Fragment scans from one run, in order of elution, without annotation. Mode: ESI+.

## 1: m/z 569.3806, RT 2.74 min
[226.9510 (96), 254.8964 (11), 268.9272 (14), 272.9449 (14), 288.9259 (11), 305.9216 (14), 338.9316 (20), 371.2249 (42), 376.9163 (12), 430.9059 (12), 456.9201 (14), 483.8405 (12), 499.1623 (13), 569.3782 (100)]

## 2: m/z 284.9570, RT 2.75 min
[195.1788 (100), 196.9206 (86), 199.0379 (80), 204.9445 (97), 214.9742 (77), 216.9471 (66), 219.8564 (74), 241.0847 (66), 241.1845 (80), 244.8979 (71), 251.1805 (71), 255.1458 (83), 265.2172 (66), 271.0627 (66)]

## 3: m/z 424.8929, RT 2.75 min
[200.9382 (9), 220.9356 (54), 221.1389 (12), 221.9427 (9), 233.9459 (10), 239.1490 (72), 248.1546 (9), 288.9232 (100), 289.9278 (29), 303.2660 (9), 324.3263 (12), 325.9065 (10), 329.9293 (12), 331.9307 (19)]

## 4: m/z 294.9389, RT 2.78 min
[201.1274 (15), 202.0838 (13), 202.9901 (14), 203.1078 (14), 208.0131 (15), 221.9032 (19), 226.9550 (100), 236.1026 (16), 244.9170 (13), 252.1422 (13), 256.9805 (15), 258.9967 (14), 264.1936 (13), 277.1809 (14)]

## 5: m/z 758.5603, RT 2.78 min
[198.9575 (6), 200.9559 (4), 226.9501 (32), 368.8659 (4), 368.9188 (4), 379.9449 (5), 417.8659 (6), 433.8872 (4), 445.1610 (4), 478.3358 (6), 486.8167 (5), 500.3965 (5), 675.8026 (5), 758.5675 (100)]

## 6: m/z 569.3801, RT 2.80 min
[220.9336 (13), 226.9532 (55), 242.9235 (24), 286.9403 (13), 304.8798 (12), 362.9265 (23), 371.2204 (37), 430.9050 (13), 431.9138 (12), 436.8891 (14), 465.2247 (14), 478.9044 (12), 489.8000 (12), 569.3850 (100)]

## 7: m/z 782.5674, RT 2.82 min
[200.9514 (5), 226.9491 (28), 242.9333 (3), 300.8967 (3), 329.2411 (3), 329.9082 (3), 430.9027 (3), 479.2426 (3), 599.4968 (4), 711.8491 (3), 780.5200 (5), 780.5543 (5), 781.0540 (4), 782.5691 (100)]

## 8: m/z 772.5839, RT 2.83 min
[198.9554 (15), 216.9169 (11), 220.9288 (13), 226.9524 (97), 242.9242 (23), 262.9559 (13), 362.9299 (17), 392.9381 (12), 461.1838 (14), 462.2117 (10), 462.8760 (11), 520.8848 (10), 566.8828 (10), 772.5890 (100)]

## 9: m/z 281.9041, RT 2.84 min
[195.9980 (14), 201.0471 (15), 202.0468 (16), 211.8992 (11), 223.0227 (16), 241.9149 (11), 243.1379 (12), 250.1787 (49), 255.1971 (13), 266.8601 (15), 272.9765 (12), 280.0760 (12), 280.0976 (100), 280.1759 (13)]

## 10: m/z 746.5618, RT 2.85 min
[226.9553 (17), 263.2348 (16), 362.9209 (5), 369.3186 (5), 369.3286 (5), 369.3591 (5), 603.5311 (36), 603.5731 (7), 604.5355 (16), 604.5575 (6), 631.5665 (100), 632.5704 (33), 633.5723 (11), 744.5402 (7)]

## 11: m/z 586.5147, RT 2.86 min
[206.0449 (22), 226.9500 (100), 227.9546 (18), 286.9244 (17), 288.9170 (34), 306.2758 (46), 314.9296 (20), 382.9317 (19), 402.9156 (20), 420.8752 (18), 450.8952 (18), 486.8985 (20), 519.8082 (18), 584.4510 (19)]

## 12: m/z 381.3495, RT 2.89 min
[195.1201 (95), 198.1103 (17), 200.9668 (15), 214.9867 (30), 228.0273 (16), 229.1978 (19), 246.9478 (31), 255.2109 (22), 263.0056 (23), 297.2596 (34), 333.0497 (44), 333.0628 (17), 337.9761 (34), 381.3522 (100)]

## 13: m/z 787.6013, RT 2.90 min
[226.9507 (4), 226.9640 (3), 246.9400 (2), 288.9191 (1), 301.2062 (1), 329.2423 (2), 504.2386 (1), 524.3611 (1), 524.3678 (2), 524.3765 (2), 784.5656 (4), 784.5878 (5), 785.5846 (4), 787.6061 (100)]

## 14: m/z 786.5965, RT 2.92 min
[226.9508 (4), 329.2406 (1), 439.2191 (1), 443.2578 (1), 502.3122 (1), 502.3324 (1), 504.2414 (1), 506.3705 (1), 524.3790 (1), 525.3692 (1), 603.5360 (1), 783.5701 (3), 784.5854 (3), 786.6024 (100)]

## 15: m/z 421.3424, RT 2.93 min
[216.9133 (29), 216.9247 (43), 226.9487 (55), 239.1484 (100), 239.1632 (63), 261.2310 (20), 276.9643 (20), 282.9734 (36), 284.9414 (24), 322.9822 (35), 353.8329 (29), 419.3540 (22), 421.3390 (73), 421.3447 (65)]

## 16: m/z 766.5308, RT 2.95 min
[198.9598 (21), 226.9538 (98), 288.9254 (38), 288.9351 (28), 401.9005 (15), 413.3416 (19), 493.9073 (15), 564.8645 (16), 603.5340 (76), 603.5887 (20), 604.5411 (30), 604.6103 (20), 625.5178 (100), 626.5172 (42)]

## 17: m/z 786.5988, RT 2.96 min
[226.9512 (1), 506.3667 (1), 524.3683 (2), 603.5294 (1), 784.5716 (1), 786.6026 (100)]

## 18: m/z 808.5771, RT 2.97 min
[226.9527 (12), 246.9420 (3), 267.2650 (3), 413.3442 (3), 465.2393 (7), 603.5417 (16), 604.5375 (16), 625.5158 (41), 626.5250 (25), 749.4728 (3), 749.5097 (12), 749.5320 (7), 750.5148 (6), 808.5833 (100)]

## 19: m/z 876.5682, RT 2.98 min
[226.9524 (53), 281.8978 (14), 603.5309 (36), 625.5145 (68), 626.5177 (36), 749.5121 (44), 749.5887 (15), 750.5181 (33), 750.5543 (14), 808.5807 (100), 808.6202 (22), 809.6060 (34), 809.6118 (37), 876.5668 (85)]

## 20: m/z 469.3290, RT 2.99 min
[208.8847 (10), 220.9327 (19), 226.9552 (12), 250.8954 (8), 276.8996 (9), 283.1662 (20), 283.1779 (16), 284.1725 (14), 297.8468 (10), 329.1677 (10), 398.8360 (9), 413.3421 (18), 422.9636 (8), 469.3289 (100)]

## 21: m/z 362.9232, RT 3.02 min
[226.9512 (100), 226.9769 (41), 232.9239 (25), 244.8931 (29), 251.1441 (24), 291.0567 (25), 292.8955 (23), 295.9846 (24), 308.9328 (49), 316.8706 (36), 319.2052 (26), 337.8784 (23), 342.2935 (27), 361.2032 (23)]

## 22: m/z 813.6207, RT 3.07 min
[198.9472 (6), 198.9613 (6), 216.9257 (7), 226.9507 (45), 226.9614 (28), 227.9487 (9), 274.9483 (7), 284.9548 (6), 288.9324 (6), 412.8611 (10), 418.8847 (8), 424.9096 (7), 810.6053 (7), 813.6237 (100)]

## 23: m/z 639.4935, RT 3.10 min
[220.9375 (1), 226.9553 (4), 242.9243 (1), 288.9217 (1), 300.8927 (2), 337.2678 (1), 338.2690 (1), 340.2925 (1), 360.9618 (1), 368.8839 (1), 435.8918 (1), 456.8955 (1), 601.5070 (1), 639.4957 (100)]

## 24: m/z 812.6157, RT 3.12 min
[200.9516 (6), 226.9486 (27), 288.9211 (9), 294.9385 (4), 362.9222 (6), 384.8427 (5), 430.9169 (5), 608.8206 (5), 626.5198 (7), 800.7509 (4), 808.5795 (9), 809.5868 (10), 810.5933 (8), 812.6147 (100)]

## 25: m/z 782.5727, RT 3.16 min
[198.9570 (8), 220.9332 (10), 226.9501 (44), 228.9598 (7), 377.3143 (8), 377.3216 (8), 395.3349 (9), 463.8587 (8), 508.8683 (9), 565.8313 (12), 639.4843 (7), 645.8323 (7), 780.5734 (12), 782.5656 (100)]

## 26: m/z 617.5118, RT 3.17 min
[198.9855 (30), 216.9245 (62), 220.9392 (32), 226.9498 (100), 242.9207 (34), 270.9758 (35), 278.9141 (34), 288.9183 (61), 300.8921 (40), 414.8743 (29), 508.9112 (32), 551.8342 (29), 572.8265 (32), 617.5172 (32)]

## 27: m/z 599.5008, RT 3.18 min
[226.9529 (100), 260.9237 (20), 272.9549 (20), 326.9353 (17), 326.9499 (20), 337.2680 (26), 339.8932 (16), 340.9285 (24), 387.9824 (20), 400.9006 (16), 415.8378 (22), 562.4850 (27), 562.4980 (19), 599.5034 (39)]

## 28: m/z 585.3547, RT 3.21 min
[198.9543 (35), 200.9482 (23), 220.9357 (21), 226.9493 (100), 286.9247 (40), 297.0979 (23), 316.8996 (17), 379.9070 (18), 422.9006 (20), 447.8837 (25), 473.8282 (19), 527.8876 (18), 535.3680 (33), 585.3616 (22)]

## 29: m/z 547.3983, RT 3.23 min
[198.9586 (5), 226.9535 (10), 249.2208 (33), 288.9203 (5), 305.1379 (100), 306.1469 (15), 323.1504 (16), 324.1514 (6), 346.1703 (6), 453.7712 (5), 471.7908 (10), 489.8044 (10), 495.8394 (4), 502.8815 (5)]

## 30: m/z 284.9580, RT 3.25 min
[197.0323 (48), 197.1311 (64), 210.9887 (42), 213.1265 (58), 228.9807 (68), 234.8764 (42), 238.7964 (42), 239.1538 (78), 244.0027 (42), 251.2093 (100), 256.9805 (48), 263.0304 (44), 269.1230 (44), 283.0685 (52)]

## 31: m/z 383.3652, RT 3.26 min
[203.0686 (34), 212.0618 (17), 229.1938 (22), 244.9947 (29), 246.9696 (17), 247.9412 (22), 248.9501 (20), 249.9157 (20), 257.2311 (29), 284.9384 (27), 286.9226 (46), 338.3329 (24), 381.2986 (32), 383.3623 (100)]

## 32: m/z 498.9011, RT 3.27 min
[226.9524 (100), 242.9225 (11), 253.9442 (9), 270.9565 (13), 283.1780 (22), 284.1824 (17), 294.9315 (11), 308.8932 (11), 322.9462 (16), 332.9134 (8), 362.8766 (10), 372.9017 (10), 416.8601 (11), 497.3691 (11)]

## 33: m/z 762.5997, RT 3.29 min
[200.9538 (1), 226.9519 (10), 226.9734 (1), 242.9231 (1), 267.9226 (2), 272.9461 (1), 286.0743 (2), 288.9234 (2), 362.9254 (3), 467.0576 (2), 493.3514 (1), 599.5117 (2), 645.5649 (1), 762.5992 (100)]

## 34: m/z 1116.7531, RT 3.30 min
[226.9516 (7), 328.3201 (3), 329.3292 (2), 694.6712 (100), 694.7543 (4), 694.7921 (2), 695.6762 (56), 695.7294 (5), 696.6808 (12), 954.7065 (23), 955.7031 (13), 1116.7532 (10)]

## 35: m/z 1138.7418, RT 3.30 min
[226.9487 (12), 226.9567 (9), 283.0189 (25), 445.0731 (100), 446.0736 (14), 716.6263 (8), 716.6349 (7), 716.6642 (11), 734.6475 (5), 976.6616 (11), 976.6891 (17), 976.7178 (7), 977.6857 (7), 1138.7340 (58)]

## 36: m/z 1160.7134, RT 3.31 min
[226.9506 (31), 256.9646 (3), 286.9106 (4), 288.9165 (3), 362.9244 (6), 390.9005 (3), 440.8204 (5), 449.0365 (4), 501.2753 (3), 734.6546 (3), 1099.8647 (3), 1138.7241 (4), 1154.6808 (3), 1160.7153 (100)]

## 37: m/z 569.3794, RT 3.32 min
[220.9348 (18), 226.9520 (56), 270.9518 (12), 284.2947 (16), 288.9224 (27), 346.8694 (13), 362.9277 (10), 371.2323 (63), 430.9313 (12), 453.8183 (15), 550.5632 (31), 551.5665 (17), 567.7993 (10), 569.3792 (100)]

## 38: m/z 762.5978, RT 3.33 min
[216.9235 (1), 226.9523 (6), 272.9406 (1), 296.8991 (1), 300.8973 (1), 363.9345 (1), 375.9200 (1), 492.3408 (1), 599.5094 (1), 760.5877 (1), 762.5995 (100)]

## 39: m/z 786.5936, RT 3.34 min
[198.9578 (6), 206.1165 (5), 216.9178 (8), 226.9516 (30), 253.2492 (5), 288.9252 (8), 579.5278 (18), 601.5186 (8), 701.7852 (5), 725.5063 (5), 783.5728 (11), 784.5849 (75), 784.6732 (7), 786.5990 (100)]

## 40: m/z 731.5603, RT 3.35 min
[226.9545 (16), 226.9709 (9), 300.8949 (6), 412.2961 (11), 433.2829 (6), 433.3102 (8), 434.3302 (5), 451.3163 (7), 713.5446 (46), 713.5848 (9), 714.5500 (18), 714.5695 (11), 714.5928 (9), 731.5594 (100)]

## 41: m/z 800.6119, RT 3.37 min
[226.9513 (83), 242.9295 (11), 291.0645 (7), 294.9146 (8), 362.9174 (8), 403.8043 (8), 586.7901 (7), 614.8305 (7), 626.8741 (9), 655.7475 (7), 663.8642 (7), 730.7909 (7), 732.8799 (11), 800.6194 (100)]

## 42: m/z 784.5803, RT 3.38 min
[198.9603 (9), 200.9532 (13), 226.9525 (45), 226.9664 (13), 455.2551 (17), 579.5333 (29), 579.5554 (11), 580.5372 (23), 601.5255 (16), 602.5190 (9), 726.5178 (9), 782.5693 (45), 782.5941 (37), 784.5875 (100)]

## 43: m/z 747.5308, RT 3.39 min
[200.9483 (9), 226.9524 (39), 281.9077 (6), 288.9241 (7), 305.0079 (7), 362.9214 (7), 402.9195 (10), 434.8586 (7), 540.8765 (7), 576.8481 (8), 676.7941 (8), 737.9714 (7), 745.5237 (12), 747.5332 (100)]

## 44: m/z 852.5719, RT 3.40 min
[226.9516 (100), 227.9521 (26), 242.9292 (19), 284.9529 (24), 410.8470 (17), 490.8635 (23), 579.5321 (24), 601.5188 (87), 628.8776 (23), 725.5107 (54), 784.5779 (69), 784.5891 (61), 784.7682 (21), 850.6174 (29)]

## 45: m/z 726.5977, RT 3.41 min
[198.9539 (16), 226.9504 (100), 269.1897 (16), 281.2442 (13), 287.2050 (24), 288.9261 (16), 375.3158 (29), 376.3054 (13), 393.3098 (70), 394.3181 (57), 395.3362 (13), 411.3217 (61), 449.2950 (13), 455.9124 (16)]

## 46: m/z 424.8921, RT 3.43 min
[195.1158 (30), 220.9339 (100), 226.9512 (54), 238.9482 (24), 239.1500 (80), 239.1633 (21), 245.1158 (23), 254.9526 (25), 267.8689 (17), 271.8811 (25), 288.9152 (78), 331.9254 (16), 365.1005 (17), 423.2412 (23)]

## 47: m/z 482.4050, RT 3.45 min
[198.9571 (22), 220.9309 (16), 226.9545 (12), 241.1156 (11), 247.2356 (12), 270.9165 (11), 278.9473 (12), 283.1747 (100), 298.9572 (12), 305.1777 (12), 309.0192 (11), 339.8974 (18), 347.8937 (15), 446.3663 (12)]

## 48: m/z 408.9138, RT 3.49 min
[195.1252 (100), 195.1374 (16), 195.1609 (16), 204.9593 (34), 221.1839 (18), 244.9002 (16), 272.9432 (39), 273.9489 (25), 280.9528 (17), 322.9782 (16), 332.9525 (17), 393.3340 (16), 406.2787 (16), 407.3316 (16)]

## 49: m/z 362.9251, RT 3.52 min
[203.0620 (11), 216.9110 (12), 226.8965 (18), 226.9513 (100), 227.9082 (20), 238.8995 (19), 254.9160 (14), 254.9759 (19), 292.9374 (11), 294.8769 (43), 309.2065 (21), 309.9968 (11), 313.9037 (12), 322.9672 (11)]

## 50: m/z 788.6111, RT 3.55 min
[198.9534 (9), 216.9298 (13), 226.9522 (69), 232.9043 (10), 272.9357 (11), 362.9452 (11), 382.9230 (7), 446.8883 (7), 688.0682 (8), 700.5485 (8), 786.5954 (35), 786.6130 (33), 786.6577 (12), 788.6182 (100)]

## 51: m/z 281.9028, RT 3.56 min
[201.0623 (9), 203.0162 (9), 203.0860 (10), 204.0689 (12), 204.9424 (13), 219.0581 (8), 220.0553 (17), 223.0250 (10), 239.9214 (11), 250.1794 (35), 265.2047 (9), 267.1953 (10), 279.0982 (9), 280.0980 (100)]

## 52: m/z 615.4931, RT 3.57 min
[198.9590 (2), 226.9506 (14), 226.9731 (2), 232.9084 (2), 248.9451 (2), 272.9447 (2), 288.9241 (4), 313.2685 (3), 415.2570 (4), 452.9287 (2), 502.8987 (2), 556.8528 (2), 570.8998 (2), 615.4963 (100)]

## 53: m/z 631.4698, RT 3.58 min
[198.9569 (5), 226.9511 (24), 256.9677 (7), 286.9202 (4), 362.9233 (5), 400.9378 (4), 424.8942 (4), 430.9066 (6), 438.8916 (4), 481.8838 (5), 489.8166 (5), 498.8423 (4), 541.7969 (4), 631.4674 (100)]

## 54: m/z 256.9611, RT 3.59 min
[198.0801 (68), 198.9601 (50), 209.0078 (28), 212.1532 (30), 214.9248 (56), 215.2077 (44), 219.8813 (42), 222.9244 (54), 227.0644 (28), 227.1382 (30), 227.1936 (100), 227.9557 (28), 241.0870 (52), 242.2460 (46)]

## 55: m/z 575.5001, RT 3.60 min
[216.9250 (34), 226.9524 (100), 254.9757 (18), 288.9245 (39), 304.8943 (24), 304.9098 (19), 336.7986 (17), 336.8042 (26), 344.8977 (17), 384.9242 (20), 395.8723 (17), 396.8247 (18), 489.8155 (18), 528.8045 (18)]

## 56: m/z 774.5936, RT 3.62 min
[226.9529 (20), 263.2368 (8), 397.3723 (7), 417.2333 (5), 477.3324 (9), 631.5651 (8), 659.5982 (100), 659.6608 (7), 659.6878 (6), 660.5684 (9), 660.6000 (63), 660.6509 (6), 661.6083 (5), 774.6026 (5)]

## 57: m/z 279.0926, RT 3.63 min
[194.9300 (4), 195.9937 (5), 201.0464 (21), 202.9993 (4), 219.0576 (17), 220.0601 (6), 221.1134 (3), 230.1218 (3), 237.9362 (3), 238.0519 (4), 241.0419 (3), 250.1795 (3), 265.1399 (3), 279.0927 (100)]

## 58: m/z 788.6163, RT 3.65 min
[198.9624 (10), 203.0684 (12), 226.9514 (100), 242.9231 (11), 288.9164 (23), 294.9467 (15), 370.9061 (9), 408.8618 (9), 440.8850 (11), 498.8985 (12), 786.5720 (20), 786.5990 (52), 786.6373 (18), 788.6169 (49)]

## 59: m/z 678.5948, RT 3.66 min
[200.9531 (15), 220.9264 (5), 226.9521 (22), 246.9504 (4), 336.9304 (4), 356.9862 (5), 358.8476 (4), 472.9150 (4), 495.2576 (10), 551.3268 (8), 607.3716 (4), 631.8677 (5), 663.4445 (9), 678.5986 (100)]

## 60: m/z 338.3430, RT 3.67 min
[204.9489 (35), 208.8861 (23), 209.8895 (23), 218.8724 (29), 226.9629 (26), 241.2749 (24), 245.8882 (31), 254.1516 (27), 305.1422 (41), 305.8842 (28), 307.9868 (27), 321.1541 (24), 321.3142 (46), 338.3393 (100)]

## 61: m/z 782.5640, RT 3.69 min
[220.9325 (15), 226.9487 (100), 226.9753 (11), 263.2340 (10), 331.9181 (10), 424.8875 (14), 424.8945 (15), 446.8923 (11), 504.8539 (9), 570.8984 (11), 660.6016 (10), 681.5814 (10), 779.5429 (10), 782.5717 (91)]

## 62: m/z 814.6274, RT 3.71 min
[220.9335 (2), 220.9552 (2), 226.9527 (7), 226.9972 (2), 242.9250 (2), 256.9560 (1), 284.9648 (1), 288.9212 (3), 678.5984 (6), 679.5911 (2), 679.6479 (1), 680.6044 (2), 812.5861 (2), 814.6321 (100)]

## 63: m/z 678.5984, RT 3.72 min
[198.9557 (3), 200.9489 (3), 226.9529 (10), 256.9644 (3), 266.9276 (2), 288.9200 (4), 336.9247 (2), 360.9268 (2), 495.2614 (4), 540.8766 (2), 540.9024 (2), 663.4532 (6), 664.4534 (2), 678.6012 (100)]

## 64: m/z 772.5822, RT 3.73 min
[226.9534 (27), 263.2359 (9), 288.9267 (10), 337.2780 (11), 631.5642 (100), 631.5687 (95), 632.5716 (46), 632.6047 (6), 633.5710 (11), 659.5776 (16), 659.6036 (14), 659.6437 (5), 660.6082 (9), 772.5838 (44)]

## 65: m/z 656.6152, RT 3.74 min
[226.9517 (20), 252.2667 (13), 264.2673 (17), 264.2845 (12), 265.2736 (8), 272.9402 (9), 282.2760 (45), 283.2863 (12), 300.2829 (28), 357.3531 (8), 620.6040 (11), 638.6093 (47), 639.6204 (18), 656.6193 (100)]

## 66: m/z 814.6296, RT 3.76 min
[220.9286 (1), 226.9520 (3), 256.9617 (1), 346.9181 (1), 398.8885 (1), 501.8264 (1), 502.3332 (1), 552.4085 (2), 554.4011 (1), 631.5709 (1), 632.5750 (1), 678.5952 (2), 679.6224 (1), 814.6319 (100)]

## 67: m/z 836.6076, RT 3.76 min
[200.9482 (13), 226.9529 (50), 362.9297 (8), 465.2338 (7), 631.5596 (28), 632.5620 (8), 632.5863 (10), 653.5433 (37), 653.5826 (12), 654.5526 (14), 702.8604 (10), 777.5431 (16), 778.5270 (10), 836.6140 (100)]

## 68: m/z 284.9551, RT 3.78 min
[197.0753 (42), 200.1018 (42), 219.1737 (67), 223.0639 (49), 224.9655 (58), 228.9367 (100), 229.1012 (60), 233.2511 (45), 241.1916 (51), 242.9708 (51), 250.9380 (58), 251.1830 (56), 258.9474 (55), 274.9350 (49)]

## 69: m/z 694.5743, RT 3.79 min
[216.9178 (17), 226.9491 (100), 242.9281 (18), 260.9565 (13), 262.9268 (16), 288.9186 (29), 288.9225 (42), 488.9092 (16), 532.7913 (16), 560.8635 (17), 576.5153 (16), 578.8030 (24), 623.0377 (14), 694.5698 (75)]

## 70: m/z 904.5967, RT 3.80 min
[198.9598 (14), 200.9525 (12), 226.9500 (100), 242.9227 (26), 288.9217 (25), 430.9120 (13), 631.5698 (13), 653.5477 (30), 654.5552 (17), 777.5466 (46), 778.5548 (14), 836.6124 (22), 837.6190 (33), 904.5923 (26)]

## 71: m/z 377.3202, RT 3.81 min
[195.1209 (47), 211.1481 (23), 223.0159 (25), 223.1511 (28), 231.8830 (18), 237.1611 (31), 237.1751 (21), 252.1807 (48), 267.2679 (18), 270.8838 (24), 276.9923 (19), 284.2453 (22), 337.9712 (19), 377.3171 (100)]

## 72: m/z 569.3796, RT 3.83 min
[226.9518 (100), 226.9747 (16), 270.9607 (23), 288.9303 (20), 290.9160 (21), 294.9354 (24), 295.2151 (13), 362.9229 (40), 371.2039 (13), 371.2245 (39), 457.8558 (13), 494.1199 (13), 500.7862 (14), 569.3795 (98)]

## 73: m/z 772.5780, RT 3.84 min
[218.9209 (12), 226.9512 (100), 226.9778 (24), 256.9585 (16), 288.9270 (12), 289.9113 (11), 300.8902 (13), 558.7880 (11), 572.8621 (14), 595.8397 (15), 631.5547 (11), 659.5829 (22), 659.6089 (18), 772.5821 (20)]

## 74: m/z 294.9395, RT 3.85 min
[196.9335 (27), 199.0379 (22), 204.9445 (21), 206.0242 (22), 212.9701 (19), 221.1111 (24), 222.1457 (28), 226.9487 (100), 228.9482 (26), 231.0772 (21), 253.9905 (21), 262.9137 (26), 277.1758 (20), 279.2644 (25)]

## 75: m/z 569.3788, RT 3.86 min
[226.9480 (100), 232.9112 (22), 273.9131 (19), 285.8187 (25), 288.9308 (17), 300.8954 (20), 362.9230 (42), 366.1769 (16), 371.2261 (40), 371.2476 (17), 428.8711 (22), 430.8453 (29), 432.8560 (17), 569.3842 (91)]

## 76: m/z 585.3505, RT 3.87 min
[226.9487 (100), 228.9504 (19), 242.9245 (20), 242.9332 (17), 242.9576 (23), 246.9457 (25), 312.9640 (18), 371.2375 (21), 447.9056 (15), 448.9026 (15), 472.8816 (16), 473.8290 (16), 486.8713 (17), 585.3550 (31)]

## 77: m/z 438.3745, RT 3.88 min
[226.9527 (13), 232.9097 (32), 239.1491 (100), 240.1372 (18), 300.8833 (11), 300.8892 (17), 300.8941 (10), 302.8929 (10), 322.8902 (9), 324.8330 (16), 379.1770 (10), 381.9425 (15), 423.3056 (11), 436.2609 (10)]

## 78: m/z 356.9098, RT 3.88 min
[200.9017 (17), 212.8830 (16), 220.9353 (78), 220.9586 (24), 225.0528 (17), 228.9784 (18), 240.9895 (25), 256.8554 (16), 264.9281 (18), 288.9253 (100), 290.9313 (16), 310.3119 (22), 323.3387 (19), 343.8984 (17)]

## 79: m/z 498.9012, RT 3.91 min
[197.9164 (8), 198.9601 (8), 226.9516 (100), 226.9848 (10), 266.8926 (9), 283.1739 (34), 294.9429 (11), 294.9752 (10), 362.9304 (15), 370.9066 (8), 387.8842 (9), 400.9129 (9), 437.1956 (8), 497.3766 (8)]

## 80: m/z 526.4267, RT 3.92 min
[198.9542 (12), 226.9531 (42), 236.8724 (15), 255.9007 (13), 301.2141 (14), 306.8889 (12), 313.9089 (13), 316.8043 (15), 323.0622 (13), 327.2012 (100), 327.2321 (30), 334.9611 (12), 482.8115 (10), 483.8093 (13)]

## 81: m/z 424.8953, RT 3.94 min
[220.9343 (79), 226.9478 (21), 239.1506 (100), 243.1723 (12), 245.1204 (46), 282.9655 (13), 288.9220 (100), 288.9533 (16), 339.8923 (16), 357.1503 (17), 367.9299 (17), 409.4135 (15), 415.1732 (13), 423.3238 (18)]

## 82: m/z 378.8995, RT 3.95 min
[195.1225 (100), 195.1321 (84), 195.8801 (22), 203.1144 (20), 210.8887 (21), 214.9271 (20), 217.2065 (20), 236.8788 (71), 237.1576 (22), 245.2238 (22), 275.2346 (20), 297.9388 (35), 309.0865 (23), 311.1231 (36)]

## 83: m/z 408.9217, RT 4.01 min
[195.1219 (100), 200.9506 (12), 202.9857 (10), 226.9505 (25), 226.9664 (12), 242.9398 (10), 267.2128 (10), 272.9457 (47), 273.1777 (14), 280.9162 (15), 320.9373 (10), 330.6687 (10), 334.8266 (12), 349.1988 (10)]

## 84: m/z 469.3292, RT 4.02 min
[200.9581 (27), 220.9541 (17), 226.9522 (41), 244.9434 (22), 262.9161 (22), 262.9210 (33), 274.8970 (19), 279.9069 (21), 283.1714 (70), 283.1820 (100), 294.9199 (43), 330.9096 (19), 353.8426 (17), 469.3279 (50)]

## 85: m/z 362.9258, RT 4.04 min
[199.0012 (30), 199.1221 (21), 217.8816 (21), 226.0483 (21), 226.9561 (100), 255.1727 (25), 260.2201 (24), 263.1570 (23), 275.8928 (25), 285.9035 (22), 286.0588 (24), 300.0914 (25), 309.9106 (24), 336.8577 (21)]

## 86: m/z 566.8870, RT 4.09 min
[200.9559 (11), 226.9512 (100), 226.9780 (8), 227.9510 (10), 253.9453 (10), 294.8826 (8), 294.9371 (14), 362.0299 (8), 362.8751 (8), 362.9233 (33), 362.9373 (10), 422.9132 (8), 430.9048 (14), 487.8049 (10)]

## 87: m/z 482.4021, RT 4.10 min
[194.9386 (9), 198.9925 (9), 226.9524 (10), 226.9662 (11), 278.8983 (13), 278.9243 (13), 279.8992 (9), 283.1735 (100), 284.1770 (11), 290.9339 (9), 320.7564 (9), 351.7350 (10), 362.8660 (10), 451.1774 (10)]

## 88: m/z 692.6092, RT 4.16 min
[194.9393 (4), 198.9772 (6), 225.0751 (5), 226.9524 (49), 283.8990 (6), 288.9205 (21), 347.9556 (5), 362.9276 (5), 381.8556 (5), 491.7970 (8), 491.8381 (5), 621.8265 (7), 690.6331 (5), 692.6160 (100)]

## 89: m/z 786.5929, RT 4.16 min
[226.9519 (100), 242.9247 (22), 267.9265 (12), 306.2778 (13), 444.8490 (13), 539.8567 (14), 645.5797 (72), 645.6235 (15), 645.6429 (16), 646.5806 (42), 648.8116 (19), 783.5730 (27), 784.5818 (18), 786.6033 (72)]

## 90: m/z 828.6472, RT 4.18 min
[198.9580 (6), 220.9338 (6), 226.9494 (43), 226.9818 (5), 242.9209 (10), 286.9649 (4), 374.9383 (5), 439.2208 (7), 461.2006 (5), 499.8992 (5), 693.6383 (7), 703.8793 (5), 744.4354 (5), 828.6539 (100)]

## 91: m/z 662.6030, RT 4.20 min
[204.9152 (9), 216.9214 (12), 220.9412 (10), 226.9519 (20), 262.9200 (10), 267.9265 (9), 270.9781 (11), 330.9851 (9), 362.9211 (24), 413.9345 (10), 424.8887 (9), 441.9676 (10), 495.2712 (15), 662.6008 (100)]
